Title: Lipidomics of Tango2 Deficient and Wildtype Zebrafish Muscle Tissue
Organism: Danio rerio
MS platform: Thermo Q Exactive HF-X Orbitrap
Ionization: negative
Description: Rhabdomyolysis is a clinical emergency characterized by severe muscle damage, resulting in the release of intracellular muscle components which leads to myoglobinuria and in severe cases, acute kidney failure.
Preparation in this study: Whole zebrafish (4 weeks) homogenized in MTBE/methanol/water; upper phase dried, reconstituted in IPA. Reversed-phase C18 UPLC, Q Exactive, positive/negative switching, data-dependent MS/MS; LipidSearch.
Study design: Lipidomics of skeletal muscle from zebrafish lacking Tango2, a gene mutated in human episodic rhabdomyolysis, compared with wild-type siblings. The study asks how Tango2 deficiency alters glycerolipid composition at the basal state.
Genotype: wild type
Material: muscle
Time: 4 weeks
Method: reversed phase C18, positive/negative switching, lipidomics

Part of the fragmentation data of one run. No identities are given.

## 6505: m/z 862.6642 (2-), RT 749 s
productMz = np.array([272.1254,301.6545,435.0233,496.4424,702.3538])
ab = np.array([55,97,100,55,84])

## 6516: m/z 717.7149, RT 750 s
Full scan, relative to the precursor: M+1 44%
productMz = np.array([60.9420,127.0737,255.2347,534.6040,701.9832,717.7158])
ab = np.array([7,3,4,2,4,100])

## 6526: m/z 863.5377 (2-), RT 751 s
productMz = np.array([137.0937,140.0647,301.6544,367.0192,435.0197,580.0485,702.5302,714.7261])
ab = np.array([35,36,71,38,100,64,54,35])

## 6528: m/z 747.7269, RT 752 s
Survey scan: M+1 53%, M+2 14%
productMz = np.array([60.9418,61.9874,78.9581,115.0292,140.1224,152.9949,283.2663,284.2661,301.7081,685.7151,702.2673,729.7102,747.7275])
ab = np.array([13,6,11,4,5,12,30,5,11,8,8,23,100])

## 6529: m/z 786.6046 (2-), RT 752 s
productMz = np.array([60.9391,78.9581,152.9951,162.8396,164.8354,168.0428,281.2489,283.2648,325.3105])
ab = np.array([7,100,6,4,9,61,61,9,22])

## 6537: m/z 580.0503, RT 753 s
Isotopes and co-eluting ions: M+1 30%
productMz = np.array([56.0244,60.9446,60.9477,60.9655,215.0246,215.0510,367.0356,491.0471,553.7100,559.0328,560.0433,580.0504])
ab = np.array([1,1,1,1,2,8,9,2,1,1,1,100])

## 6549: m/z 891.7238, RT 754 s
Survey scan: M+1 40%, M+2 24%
productMz = np.array([78.9581,122.9848,168.0429,301.7051,657.0273,702.2072,777.4041,831.6996])
ab = np.array([83,10,100,22,13,21,10,48])

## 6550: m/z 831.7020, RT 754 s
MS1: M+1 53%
productMz = np.array([60.9420,78.9581,152.1657,168.0427,542.8716,702.1064,754.5314,772.9722])
ab = np.array([10,100,4,84,5,5,5,5])

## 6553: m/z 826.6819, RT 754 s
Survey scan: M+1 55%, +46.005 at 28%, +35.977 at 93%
productMz = np.array([59.0128,60.9380,71.0126,78.9581,89.0235,101.0235,113.0235,117.0558,119.0346,168.0428,171.8327,179.0553,281.2516,294.2788,301.7097,323.3334,405.7019,486.9348,646.6119,702.1791,826.6931])
ab = np.array([91,16,46,33,100,46,24,6,21,21,6,14,7,8,13,10,6,6,16,10,11])

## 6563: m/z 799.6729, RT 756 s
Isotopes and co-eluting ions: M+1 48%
productMz = np.array([78.9581,168.0426,301.7048,799.6722])
ab = np.array([100,68,4,29])

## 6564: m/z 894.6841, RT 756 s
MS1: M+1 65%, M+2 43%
productMz = np.array([71.0130,89.0234,101.0236,113.0242,119.0346,128.8501,170.2017,349.2756,438.3974,701.2883,701.4120])
ab = np.array([34,100,41,22,43,15,16,20,55,20,25])

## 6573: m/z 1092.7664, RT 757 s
productMz = np.array([78.9580,283.2439,327.2335,417.0917,421.5092,497.4387,596.2235,668.6127])
ab = np.array([23,47,100,19,19,84,20,21])

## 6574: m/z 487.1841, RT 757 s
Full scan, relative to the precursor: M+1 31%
productMz = np.array([60.9413,60.9446,73.0397,85.0400,173.0579,259.1069,301.7074,487.1840])
ab = np.array([6,6,65,7,10,100,8,55])

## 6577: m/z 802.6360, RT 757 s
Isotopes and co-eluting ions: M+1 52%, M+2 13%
productMz = np.array([60.9385,78.9581,168.0429,255.2333,339.3275])
ab = np.array([5,7,7,100,35])

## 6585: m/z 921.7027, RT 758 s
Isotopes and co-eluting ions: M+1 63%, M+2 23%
productMz = np.array([111.9700,605.0864,701.4476,701.5620,799.6428])
ab = np.array([68,87,78,100,78])

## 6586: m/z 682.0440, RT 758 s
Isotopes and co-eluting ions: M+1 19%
productMz = np.array([60.9416,143.0105,213.0150,229.0100,239.0110,453.0341,453.1070,490.5150,650.0560,682.0413])
ab = np.array([10,18,33,4,5,100,6,4,10,54])

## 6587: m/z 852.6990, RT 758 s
productMz = np.array([60.9405,60.9435,62.0667,63.0216,63.9641,71.0130,78.9581,89.0236,101.0236,113.0236,113.0467,119.0342,128.8496,168.0427,186.0086,213.0138,255.2343,280.2649,301.7061,317.0255,446.9321,490.5990,514.6839,605.1194,622.4544,672.6289,701.9470])
ab = np.array([12,22,9,10,10,51,20,100,40,21,9,31,9,14,11,17,28,14,33,13,12,11,11,10,10,10,16])

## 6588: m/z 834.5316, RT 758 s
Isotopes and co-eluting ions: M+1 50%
productMz = np.array([60.9418,60.9449,61.9830,63.9370,78.9581,104.9072,117.8675,152.9949,173.9722,243.7415,283.2653,419.2563,421.8954,437.2696,702.5015,702.6115,761.6379])
ab = np.array([15,8,7,7,31,6,6,47,7,6,100,19,7,8,8,8,6])

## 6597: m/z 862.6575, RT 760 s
productMz = np.array([60.9407,213.0143,215.8182,699.9541,701.7217])
ab = np.array([75,100,26,27,33])

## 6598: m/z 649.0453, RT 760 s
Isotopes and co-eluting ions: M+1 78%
productMz = np.array([60.9422,61.9586,106.9211,213.0143,236.0230,274.7452,340.8453,350.2745,387.0231,435.0229,519.5204,580.0545,629.0405,649.0461])
ab = np.array([3,1,1,3,1,1,1,1,2,19,1,2,3,100])

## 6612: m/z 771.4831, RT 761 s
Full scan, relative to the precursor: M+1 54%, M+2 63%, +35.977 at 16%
productMz = np.array([60.9410,61.9872,78.9579,103.9192,122.8931,125.8725,141.8678,142.8754,149.9044,157.8624,159.8773,168.0426,175.9202,228.7555,239.8093,301.7036,371.1390,469.2780,560.5023,610.7050,701.8917,711.9356,771.4896])
ab = np.array([13,6,16,17,8,60,26,100,7,13,8,8,7,5,6,14,5,8,5,5,10,5,31])

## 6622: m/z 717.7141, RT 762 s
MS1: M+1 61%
productMz = np.array([50.9566,60.9415,60.9444,151.9348,255.2331,528.5936,627.5226,653.5786,702.5604,717.7152])
ab = np.array([5,9,10,6,9,6,5,6,11,100])

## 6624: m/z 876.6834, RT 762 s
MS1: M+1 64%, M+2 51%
productMz = np.array([60.9424,61.9873,78.9581,311.8773,661.4392])
ab = np.array([15,100,10,6,6])

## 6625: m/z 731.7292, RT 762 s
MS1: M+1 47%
productMz = np.array([54.9155,60.9403,64.8904,80.0563,299.8451,672.5688,702.0660,731.7318])
ab = np.array([5,12,5,5,4,5,8,100])

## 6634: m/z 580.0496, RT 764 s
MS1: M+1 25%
productMz = np.array([51.9585,60.9397,60.9430,101.9903,184.8000,215.0583,242.0209,301.7102,347.0289,367.0357,491.0493,559.0353,560.0482,580.0502])
ab = np.array([1,1,1,1,1,11,1,1,1,9,2,2,2,100])

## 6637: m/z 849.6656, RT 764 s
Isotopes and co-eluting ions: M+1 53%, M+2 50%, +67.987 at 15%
productMz = np.array([60.9380,60.9409,78.9581,122.0772,168.0428,171.7909,236.7945,703.3052,703.4246,799.6744])
ab = np.array([15,13,100,9,63,8,9,10,11,49])

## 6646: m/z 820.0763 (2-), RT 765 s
productMz = np.array([57.3892,60.9406,60.9436,64.3379,72.5373,102.2386,248.8596,269.2501,301.6573,330.8859,701.7499,820.0801])
ab = np.array([19,30,28,19,19,18,19,21,31,21,23,100])

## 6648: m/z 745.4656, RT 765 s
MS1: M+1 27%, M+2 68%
productMz = np.array([60.9430,61.9871,75.0568,103.9195,122.8937,125.8724,141.8674,142.8753,147.9246,149.9050,157.8627,159.8780,175.9205,255.2302,269.2496,281.2504,471.2628,701.9921,745.4722])
ab = np.array([10,5,6,11,5,50,27,100,5,10,10,12,11,5,6,9,5,11,21])

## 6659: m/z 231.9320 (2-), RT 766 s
productMz = np.array([60.5917,84.9378,85.9457,99.9249,100.9327,101.9407,113.9407,115.9199,116.9277,127.8695,128.8775,129.9357,141.9360,142.9436,143.9516,144.9229,147.9462,157.9304,159.0422,159.8593,160.0456,168.0706,175.9416,186.9340,187.9417,218.9238,219.0004])
ab = np.array([5,25,7,89,34,4,12,60,46,36,5,34,6,33,47,22,14,14,4,10,4,4,100,51,56,10,12])

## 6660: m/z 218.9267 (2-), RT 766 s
productMz = np.array([51.8844,58.4610,60.9402,60.9433,127.8688,128.8699,129.8661,132.9899,142.9912,154.0085,154.9921,158.8932,159.8934,160.8419,170.9872,174.9891,175.0376,178.9927,179.0088,186.8876,190.9918,198.9819,198.9997,199.0172,201.8345,201.8791])
ab = np.array([10,10,18,17,14,10,14,20,13,9,22,23,12,100,43,68,12,63,14,11,34,51,56,12,33,13])

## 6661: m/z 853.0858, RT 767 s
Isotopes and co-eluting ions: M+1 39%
productMz = np.array([60.9382,78.9583,89.0235,142.9817,213.0142,279.2326,281.2481,301.7100,418.9628,439.6621,669.2834,669.4507,738.4980,782.1111,842.4890,853.0876])
ab = np.array([30,40,19,17,20,28,37,35,16,17,16,15,17,16,15,100])

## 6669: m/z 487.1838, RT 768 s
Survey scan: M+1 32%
productMz = np.array([60.9442,73.0397,85.0397,173.0579,259.1070,487.1832])
ab = np.array([5,63,8,8,100,54])

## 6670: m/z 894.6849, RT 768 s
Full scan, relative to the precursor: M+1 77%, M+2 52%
productMz = np.array([215.0206,215.0471,226.9030,247.8195,292.2485,398.4799,509.8395])
ab = np.array([32,100,9,8,7,9,8])

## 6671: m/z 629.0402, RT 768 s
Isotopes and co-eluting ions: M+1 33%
productMz = np.array([60.9433,60.9467,85.9730,101.8677,174.9327,214.9772,215.0014,215.0374,215.0674,241.2802,316.9473,364.1223,371.3409,584.8198,609.0323,629.0397])
ab = np.array([3,2,1,1,1,1,4,10,2,1,1,1,1,1,3,100])

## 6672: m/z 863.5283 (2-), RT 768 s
productMz = np.array([301.7095,411.1822,435.0184,580.0504,650.0513,702.4293,733.9530])
ab = np.array([66,36,100,47,51,65,41])

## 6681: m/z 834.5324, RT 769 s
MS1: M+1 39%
productMz = np.array([60.9421,78.9581,82.9894,101.8623,152.9953,160.8415,254.7786,282.2194,283.2649,327.2334,348.8233,419.2592,437.2725])
ab = np.array([16,28,5,5,49,9,6,6,100,8,6,21,9])

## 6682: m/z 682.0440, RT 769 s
productMz = np.array([60.9444,92.9949,143.0110,213.0144,229.0096,239.0135,260.1524,337.3491,383.3535,453.0332,496.1169,650.0529,682.0425])
ab = np.array([8,5,17,42,7,7,4,9,8,100,4,14,50])

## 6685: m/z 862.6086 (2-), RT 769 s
productMz = np.array([60.9398,100.5762,139.8600,213.0149,243.1539,315.8985,350.0429,702.1335])
ab = np.array([65,24,25,100,26,25,25,46])

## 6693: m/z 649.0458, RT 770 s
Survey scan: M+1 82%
productMz = np.array([62.0851,125.9760,159.8577,213.0148,215.7507,215.7778,237.2233,263.2366,347.0125,367.0174,387.0245,392.3908,434.0246,435.0228,435.5269,580.0504,629.0370,649.0457])
ab = np.array([1,1,1,3,8,5,1,1,3,2,2,3,1,19,1,2,2,100])

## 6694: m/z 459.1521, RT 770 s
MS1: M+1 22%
productMz = np.array([245.0910,459.1524])
ab = np.array([100,27])
